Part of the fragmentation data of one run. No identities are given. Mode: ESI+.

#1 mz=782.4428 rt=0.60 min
#mz;Relative
80.9473;24
82.9444;8
138.9060;4
196.8645;23
198.8615;28
200.8587;6
254.8229;59
256.8199;100
258.8168;37
312.7812;13
314.7783;33
316.7752;18
370.7397;9
372.7367;30
374.7332;23
376.7295;5
430.6946;12
432.6918;13

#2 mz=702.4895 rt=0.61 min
#mz;Relative
80.9473;55
82.9448;16
196.8657;18
198.8609;25
200.8599;11
222.8789;10
234.8263;12
236.8241;9
254.8224;23
256.8195;49
258.8176;30
260.8156;8
282.8356;6
290.7868;37
292.7844;100
294.7810;71
296.7798;16
350.7426;24
352.7386;39
354.7376;6
386.8403;6
410.6976;6

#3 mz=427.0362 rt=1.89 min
#mz;Relative
213.0863;3
241.1173;3
244.0805;3
269.1124;71
271.1280;27
283.1278;3
285.1077;5
299.1230;12
300.1307;5
427.0348;100

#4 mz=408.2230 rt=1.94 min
#mz;Relative
121.9211;1
158.0556;1
200.7995;1
219.0014;1
236.1490;2
326.0989;2
344.1145;3
345.1084;2
354.0971;1
358.1831;2
362.1216;5
363.1190;2
363.1557;2
364.1046;2
364.1462;2
372.1106;3
390.0800;2
390.1230;9
390.1693;5
391.1112;2
391.1487;3
408.2245;100

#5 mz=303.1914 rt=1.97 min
#mz;Relative
70.0648;100
86.0961;13
183.1488;65
188.1281;8
206.1382;50
211.1073;20
211.1436;13
216.1230;10
229.1169;5
285.0875;7
285.1191;5
285.1492;4
285.1796;24

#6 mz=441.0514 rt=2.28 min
#mz;Relative
258.0961;5
267.1327;4
271.0916;4
283.1278;85
285.1433;39
297.1431;4
299.1227;7
313.1382;14
314.1462;5
441.0500;100

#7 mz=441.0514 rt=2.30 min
#mz;Relative
241.1168;3
258.0969;5
267.1335;3
271.0914;5
283.1279;77
285.1435;38
297.1438;4
299.1229;7
313.1383;14
314.1455;5
441.0501;100

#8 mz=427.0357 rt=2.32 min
#mz;Relative
212.0544;3
241.1178;4
244.0805;4
269.1123;70
271.1278;29
283.1281;3
285.1075;6
299.1228;13
300.1300;6
427.0346;100

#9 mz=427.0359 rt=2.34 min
#mz;Relative
213.0864;3
241.1181;4
244.0806;4
257.0764;3
269.1124;73
271.1280;31
283.1283;3
285.1071;6
299.1228;13
300.1306;6
427.0347;100

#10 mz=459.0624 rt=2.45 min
#mz;Relative
72.0566;12
198.9610;100
201.0866;38
213.0868;5
229.0812;6
231.0970;9
260.0997;47
261.1075;98
269.1126;4
275.1235;5
331.1493;9
387.0033;5
427.0354;8

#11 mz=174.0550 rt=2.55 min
#mz;Relative
146.0597;45
174.0553;100

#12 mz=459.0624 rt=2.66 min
#mz;Relative
72.0566;15
198.9611;100
201.0866;45
213.0865;4
229.0813;7
231.0972;9
260.0999;48
261.1077;91
269.1128;5
275.1238;5
331.1495;10
387.0044;4
427.0351;10
459.0598;5

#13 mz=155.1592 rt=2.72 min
#mz;Relative
91.0538;16
92.0600;27
121.0976;72
155.1587;100

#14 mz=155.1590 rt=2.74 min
#mz;Relative
91.0538;15
92.0601;27
121.0977;74
155.1587;100

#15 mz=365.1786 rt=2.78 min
#mz;Relative
287.0671;2
301.0784;1
301.1110;2
303.1318;1
305.1115;3
305.1454;1
319.1264;4
321.1475;1
329.1093;2
333.1430;2
347.1214;9
347.1643;33
365.1736;100

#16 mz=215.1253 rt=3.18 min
#mz;Relative
131.0856;1
141.0551;1
141.0710;1
143.0856;1
145.0645;1
145.1013;1
156.0936;1
159.0802;2
159.1167;1
169.1006;3
170.0603;1
171.0808;1
171.1172;1
173.0593;1
173.0959;3
187.0739;3
187.0871;1
187.1109;4
197.0945;2
215.1252;100

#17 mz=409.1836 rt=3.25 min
#mz;Relative
285.1115;1
289.1079;1
303.1228;1
317.1048;1
327.1216;2
335.1206;1
345.1001;1
345.1400;3
346.1293;1
347.1086;1
349.1393;2
351.1873;1
363.1091;1
363.1535;3
365.1185;1
373.1344;3
377.1294;2
377.1717;1
391.1054;1
391.1448;9
391.1884;5
409.1896;100

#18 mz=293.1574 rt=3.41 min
#mz;Relative
171.1205;87
172.1239;6
275.1467;5
293.1567;100

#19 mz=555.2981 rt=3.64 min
#mz;Relative
53.9489;2
54.9399;2
73.8987;2
92.9319;2
105.8829;2
112.9809;3
140.0714;2
164.1075;2
180.1997;3
184.0724;11
185.0752;2
211.2187;3
427.0093;2
450.1780;2
451.0534;2
462.0796;2
466.7137;2
510.5506;2
513.1464;3
537.1824;6
555.3022;100

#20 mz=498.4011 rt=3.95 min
#mz;Relative
69.0329;20
146.0783;30
164.0700;27
184.0721;99
231.9967;22
238.1084;21
242.0555;24
244.0942;29
265.9527;46
283.1303;32
298.1055;21
301.0146;23
334.9899;100
342.2890;21
346.0866;21
411.1909;39
435.3308;46
454.1868;47
462.1705;42
462.2325;55
480.1715;66
480.2033;79

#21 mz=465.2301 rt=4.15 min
#mz;Relative
173.0962;18
257.1176;19
319.1292;24
329.1482;19
333.1444;25
339.1619;18
355.1567;19
359.1474;22
373.1319;25
378.1522;25
383.1492;29
387.1476;25
401.1605;35
403.1334;19
403.1749;35
405.1585;24
419.1768;27
421.1856;22
429.1617;25
433.1555;28
447.1709;100
448.1950;36

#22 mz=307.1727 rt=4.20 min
#mz;Relative
185.1359;100
186.1392;8
307.1724;72

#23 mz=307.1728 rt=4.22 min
#mz;Relative
185.1358;100
186.1392;8
307.1723;79

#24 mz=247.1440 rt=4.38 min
#mz;Relative
147.0550;5
174.0910;5
202.1223;100
212.1066;12
218.1045;5
229.1355;5
230.1171;47
247.1447;98

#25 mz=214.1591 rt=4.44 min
#mz;Relative
196.1803;1
214.1584;100

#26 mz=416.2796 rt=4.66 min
#mz;Relative
138.1275;5
177.1508;5
178.1588;4
190.1587;19
259.1325;3
274.2161;41
275.2195;7
380.2577;11
398.2683;83
399.2715;21
416.2804;100

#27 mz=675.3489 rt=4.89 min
#mz;Relative
176.1066;22
177.1108;3
184.0729;2
206.1173;2
234.1126;3
601.3467;23
602.3502;7
675.3467;100

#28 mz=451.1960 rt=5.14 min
#mz;Relative
149.0953;7
201.1237;8
255.1369;8
327.1565;7
341.1363;7
341.1732;9
345.1721;9
355.1525;7
359.1478;8
369.1660;12
373.1653;6
387.1425;6
389.1560;7
389.1924;6
391.1750;7
405.1988;9
407.1597;10
415.1721;8
419.1293;8
433.1472;13
433.1913;16
451.2010;100

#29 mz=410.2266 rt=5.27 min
#mz;Relative
154.0860;1
310.1736;1
372.2524;1
373.2578;1
392.2146;1
410.2258;100

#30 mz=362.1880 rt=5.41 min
#mz;Relative
361.0032;3
361.1010;12
362.0153;8
362.1045;11
362.1868;100

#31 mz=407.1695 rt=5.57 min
#mz;Relative
147.0798;1
147.9686;1
175.0735;2
216.7800;1
243.1373;1
255.1210;2
261.1485;1
286.0266;3
296.0630;1
318.0533;3
345.1662;2
361.1689;1
363.1400;2
363.1757;4
375.1004;2
375.1412;3
389.1553;3
389.1972;3
407.1639;100

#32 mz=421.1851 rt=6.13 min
#mz;Relative
149.0947;4
177.0903;4
211.0564;4
297.1463;5
301.1415;4
315.1583;4
329.1729;6
339.1565;4
343.1522;5
357.1671;6
357.2050;5
359.1811;4
361.1643;5
375.1770;5
377.1531;4
377.1916;6
385.1630;4
385.1981;4
389.1533;6
403.1682;9
403.2171;6
421.1812;100

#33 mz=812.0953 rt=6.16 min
#mz;Relative
96.0802;7
127.0389;5
204.1378;4
240.1138;6
258.1249;47
260.1212;9
354.1388;8
372.1481;100
374.1452;37
411.9802;6
429.9893;6
556.0663;5
574.0248;14
592.0350;16
812.0932;18

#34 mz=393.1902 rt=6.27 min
#mz;Relative
93.0688;45
133.1004;33
151.0742;37
231.1353;35
255.1359;38
266.1595;79
273.1469;36
287.1619;40
297.1461;33
301.1404;69
315.1562;61
329.1724;75
332.9237;84
333.1674;66
347.1873;45
349.1632;43
349.1963;36
350.9312;37
357.1667;68
361.1271;70
361.1580;59
375.1774;100

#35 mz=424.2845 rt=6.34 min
#mz;Relative
159.1157;1
164.0697;1
184.0720;1
332.1914;2
336.1624;1
343.1534;1
347.1455;1
361.1602;2
364.1211;1
392.2155;29
406.1702;5
406.2160;1
406.2762;4
424.2845;100

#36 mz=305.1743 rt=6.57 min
#mz;Relative
151.0749;9
185.1317;5
187.1115;4
189.0899;4
189.1265;4
203.1060;5
227.1061;4
227.1426;5
231.1012;7
231.1375;5
241.1575;5
245.1156;11
245.1526;11
247.1322;9
259.1313;6
259.1687;10
263.1624;4
269.1530;8
277.1794;6
287.1268;10
287.1634;33
305.1753;100

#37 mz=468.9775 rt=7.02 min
#mz;Relative
169.0126;6
174.0669;12
175.0746;5
176.0779;1
186.0152;2
300.9709;1
324.0624;1
326.9506;1
327.0487;1
342.0721;1
468.9761;100

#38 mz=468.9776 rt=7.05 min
#mz;Relative
169.0127;5
174.0670;12
175.0748;5
186.0154;2
300.9714;1
324.0609;1
326.9503;1
342.0718;1
468.9763;100

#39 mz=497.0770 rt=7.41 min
#mz;Relative
79.0537;59
89.0145;56
93.0694;75
95.0849;62
105.0691;68
117.0694;99
119.0850;100
129.0687;73
131.0850;65
133.1003;73
137.0179;68
143.0845;68
145.1010;47
155.0857;41
157.1005;65
159.1171;43
161.0959;45
169.1004;68
171.1155;51
183.1170;58
211.1475;91
335.2026;60

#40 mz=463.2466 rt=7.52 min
#mz;Relative
95.0847;50
107.0849;40
109.0639;40
109.1007;47
131.0849;47
133.1006;100
135.0795;47
145.1003;35
147.1161;33
157.0998;34
159.1168;52
177.1258;34
184.0722;41
187.1105;41
205.1215;48
213.1269;41
217.1183;35
223.1313;36
259.1091;46
419.2010;35
431.1642;46
445.2233;35

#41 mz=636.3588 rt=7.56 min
#mz;Relative
184.0724;11
262.2521;87
280.2627;100
322.2714;5
426.2800;6
438.2793;5
456.2943;26
474.3008;6
490.3102;5
508.3242;18

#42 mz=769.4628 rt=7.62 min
#mz;Relative
184.0726;4
673.4119;2
691.4279;10
692.4360;5
709.4396;47
710.4413;23
751.4473;5
769.4609;100

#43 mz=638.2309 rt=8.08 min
#mz;Relative
104.1063;43
184.0725;100
492.3058;6
510.3399;12

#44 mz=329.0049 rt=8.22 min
#mz;Relative
98.9836;100
116.9942;8
158.1167;10
159.1198;5
161.0239;9
174.9913;14
176.1279;7
176.9896;6
187.1125;5
245.1182;4
255.1377;5
255.1752;5
269.1178;5
269.1526;15
269.1904;6
283.1662;10
287.1651;5
297.1497;6
301.1807;5
311.1310;5
311.1644;20
311.2015;13

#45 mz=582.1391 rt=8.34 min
#mz;Relative
184.0722;8
474.2077;11
510.1836;43
546.1603;100
582.1349;17

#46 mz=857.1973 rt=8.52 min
#mz;Relative
347.0936;5
519.1664;6
531.2541;29
533.2697;9
693.3065;100
695.3215;26

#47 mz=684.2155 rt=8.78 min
#mz;Relative
346.1847;5
386.2161;5
426.2476;5
520.3249;100
521.3282;20
522.3404;33
523.3435;6
556.3010;4

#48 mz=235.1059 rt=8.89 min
#mz;Relative
111.0532;19
151.0386;48
152.0418;3
235.1055;100

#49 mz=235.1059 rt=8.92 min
#mz;Relative
111.0532;17
151.0385;45
235.1055;100

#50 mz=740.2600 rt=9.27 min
#mz;Relative
132.1015;8
400.2315;6
440.2631;5
480.2935;5
574.3719;100
575.3751;50
576.3834;52
577.3887;19
578.3936;7
612.3478;6

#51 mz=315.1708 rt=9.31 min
#mz;Relative
153.1018;3
154.1080;35
170.0851;64
186.1644;3
315.1700;100

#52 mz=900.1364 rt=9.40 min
#mz;Relative
132.1015;10
190.1069;9
320.1693;8
360.2017;5
400.2316;13
440.2615;6
494.3081;7
572.3560;100
573.3596;52
574.3713;82
575.3748;37
576.3869;8
608.3333;10
609.3367;4
610.3481;7
736.2446;12
737.2454;6
738.2580;8

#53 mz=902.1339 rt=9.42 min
#mz;Relative
132.1012;9
184.0725;8
190.1067;8
320.1693;7
360.2000;4
400.2317;10
440.2612;4
494.3100;7
572.3559;100
573.3627;5
574.3705;100
576.3819;18
608.3350;6
610.3359;9
612.3484;4
736.2462;5
738.2523;9

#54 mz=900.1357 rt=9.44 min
#mz;Relative
132.1012;8
184.0726;4
190.1068;9
320.1690;7
360.2002;4
400.2312;8
494.3083;9
572.3553;100
573.3598;19
574.3707;99
575.3752;13
576.3879;8
608.3320;11
610.3458;8
736.2428;10
738.2573;7

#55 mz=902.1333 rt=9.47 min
#mz;Relative
132.1014;8
184.0725;9
190.1071;6
320.1691;7
400.2317;5
494.3086;7
572.3552;92
573.3627;6
574.3701;100
576.3815;17
610.3388;8
612.3499;4
736.2435;5
738.2477;9
740.2535;5

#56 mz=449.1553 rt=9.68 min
#mz;Relative
109.1007;5
155.0100;5
321.2021;6
383.0952;12
403.1217;36
408.1251;9
421.1326;100
426.1378;71
444.1487;46

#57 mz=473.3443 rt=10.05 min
#mz;Relative
473.2842;15
473.3419;100

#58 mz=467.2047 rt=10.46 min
#mz;Relative
198.9640;39
242.9537;33
311.0888;53
312.0920;5
355.0784;100
356.0815;12
467.2031;99

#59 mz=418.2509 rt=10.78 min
#mz;Relative
250.0621;6
306.1243;43
362.1867;100

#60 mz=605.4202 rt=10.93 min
#mz;Relative
173.1321;4
213.1629;4
215.1787;6
239.1790;5
257.1891;8
459.2166;5
545.2527;100
546.2559;25
573.2478;21
574.2508;5
605.4185;14

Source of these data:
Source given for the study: environmental samples
Instrument: LTQ Orbitrap Elite
Material: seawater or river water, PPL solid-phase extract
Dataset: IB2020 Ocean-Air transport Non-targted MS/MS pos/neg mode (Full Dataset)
